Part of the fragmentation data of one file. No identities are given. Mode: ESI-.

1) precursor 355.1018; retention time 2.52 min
S (> 40 %): 355.102

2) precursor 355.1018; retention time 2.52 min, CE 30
S (> 40 %): 193.049

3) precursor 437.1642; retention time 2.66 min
S (> 40 %): 437.164

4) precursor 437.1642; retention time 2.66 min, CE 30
S (> 40 %): 437.164

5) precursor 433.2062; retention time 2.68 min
S (> 40 %): 433.207

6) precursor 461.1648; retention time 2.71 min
S (> 40 %): 461.165

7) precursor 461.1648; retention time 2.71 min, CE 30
S (> 40 %): 415.159

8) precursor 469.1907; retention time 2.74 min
S (> 40 %): 469.191

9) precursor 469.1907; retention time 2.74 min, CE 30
S (> 40 %): 423.184

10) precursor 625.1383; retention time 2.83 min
S (> 40 %): 625.139

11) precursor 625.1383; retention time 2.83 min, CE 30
S (> 40 %): 463.086

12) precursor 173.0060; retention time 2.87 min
S (> 40 %): 173.006

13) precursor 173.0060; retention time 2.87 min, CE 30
S (> 40 %): 111.006
M (10–40 %): 85.027; 154.996

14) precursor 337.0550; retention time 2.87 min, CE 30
S (> 40 %): 111.006
M (10–40 %): 173.006; 154.995; 85.027

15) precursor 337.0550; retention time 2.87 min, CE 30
S (> 40 %): 111.006; 173.005; 96.859

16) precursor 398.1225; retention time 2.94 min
S (> 40 %): 398.123

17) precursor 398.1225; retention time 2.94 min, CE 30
S (> 40 %): 193.048; 163.000

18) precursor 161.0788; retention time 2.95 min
S (> 40 %): 161.079

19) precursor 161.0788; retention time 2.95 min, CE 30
S (> 40 %): 161.079; 99.042; 117.053
M (10–40 %): 115.037; 116.926; 71.048; 87.042; 132.978; 142.922
W (≤ 10 %): 104.983

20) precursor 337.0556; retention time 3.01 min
S (> 40 %): 337.056

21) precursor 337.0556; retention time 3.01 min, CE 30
S (> 40 %): 111.006
M (10–40 %): 173.006; 96.858; 154.996; 191.017; 85.027

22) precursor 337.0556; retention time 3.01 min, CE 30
S (> 40 %): 111.006; 173.006
M (10–40 %): 154.996; 85.027; 191.016

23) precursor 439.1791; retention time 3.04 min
S (> 40 %): 439.180
M (10–40 %): 173.079
W (≤ 10 %): 174.082

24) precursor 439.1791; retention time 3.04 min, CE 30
S (> 40 %): 96.860; 72.160

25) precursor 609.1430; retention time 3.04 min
S (> 40 %): 609.144

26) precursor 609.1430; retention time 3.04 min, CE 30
S (> 40 %): 96.859; 285.039

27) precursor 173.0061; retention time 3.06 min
S (> 40 %): 173.006

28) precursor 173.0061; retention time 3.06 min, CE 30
S (> 40 %): 111.006
M (10–40 %): 85.027; 154.996
W (≤ 10 %): 173.005; 96.858; 111.078

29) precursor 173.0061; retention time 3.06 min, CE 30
S (> 40 %): 111.006
M (10–40 %): 85.027; 154.995
W (≤ 10 %): 111.078

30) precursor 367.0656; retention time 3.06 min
S (> 40 %): 367.066

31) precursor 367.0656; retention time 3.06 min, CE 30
S (> 40 %): 111.006; 173.006
M (10–40 %): 154.996; 85.027
W (≤ 10 %): 129.016

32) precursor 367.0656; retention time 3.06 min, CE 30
S (> 40 %): 111.006; 173.006

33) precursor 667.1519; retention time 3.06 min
S (> 40 %): 667.152

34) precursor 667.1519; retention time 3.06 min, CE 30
S (> 40 %): 96.862; 72.647

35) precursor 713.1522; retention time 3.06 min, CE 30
S (> 40 %): 96.864; 96.856

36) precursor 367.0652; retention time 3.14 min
S (> 40 %): 367.065

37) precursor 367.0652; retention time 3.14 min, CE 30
S (> 40 %): 111.006; 173.007

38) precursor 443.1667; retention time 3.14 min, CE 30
S (> 40 %): 96.863; 72.410

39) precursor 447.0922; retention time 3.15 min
S (> 40 %): 447.093

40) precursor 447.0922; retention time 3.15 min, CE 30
S (> 40 %): 285.037; 447.090

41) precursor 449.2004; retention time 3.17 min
S (> 40 %): 449.201

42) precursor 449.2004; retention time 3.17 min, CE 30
S (> 40 %): 449.200

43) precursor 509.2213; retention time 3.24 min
S (> 40 %): 509.221

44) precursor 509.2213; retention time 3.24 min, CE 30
S (> 40 %): 209.115

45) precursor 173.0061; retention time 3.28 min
S (> 40 %): 173.006

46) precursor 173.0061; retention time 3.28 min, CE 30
S (> 40 %): 111.006
M (10–40 %): 85.027; 154.996
W (≤ 10 %): 173.005; 129.016

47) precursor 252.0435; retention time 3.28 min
S (> 40 %): 173.006; 252.044
W (≤ 10 %): 174.010

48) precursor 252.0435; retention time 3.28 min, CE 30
S (> 40 %): 150.011
M (10–40 %): 96.863; 59.012; 96.857

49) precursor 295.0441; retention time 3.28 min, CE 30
S (> 40 %): 111.006; 173.007

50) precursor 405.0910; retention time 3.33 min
S (> 40 %): 405.092

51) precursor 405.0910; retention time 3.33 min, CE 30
S (> 40 %): 57.033; 301.033; 252.043; 150.011
M (10–40 %): 231.037; 99.042

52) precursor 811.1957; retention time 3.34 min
S (> 40 %): 811.197

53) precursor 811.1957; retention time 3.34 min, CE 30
S (> 40 %): 301.033
M (10–40 %): 96.858

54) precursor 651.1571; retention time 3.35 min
S (> 40 %): 651.158

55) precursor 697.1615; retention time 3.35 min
S (> 40 %): 697.162

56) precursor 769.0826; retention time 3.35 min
S (> 40 %): 769.083

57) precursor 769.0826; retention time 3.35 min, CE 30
S (> 40 %): 116.926; 96.859

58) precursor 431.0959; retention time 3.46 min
S (> 40 %): 431.096

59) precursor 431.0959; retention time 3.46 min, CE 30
S (> 40 %): 431.093

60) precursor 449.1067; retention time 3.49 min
S (> 40 %): 449.107
M (10–40 %): 447.092
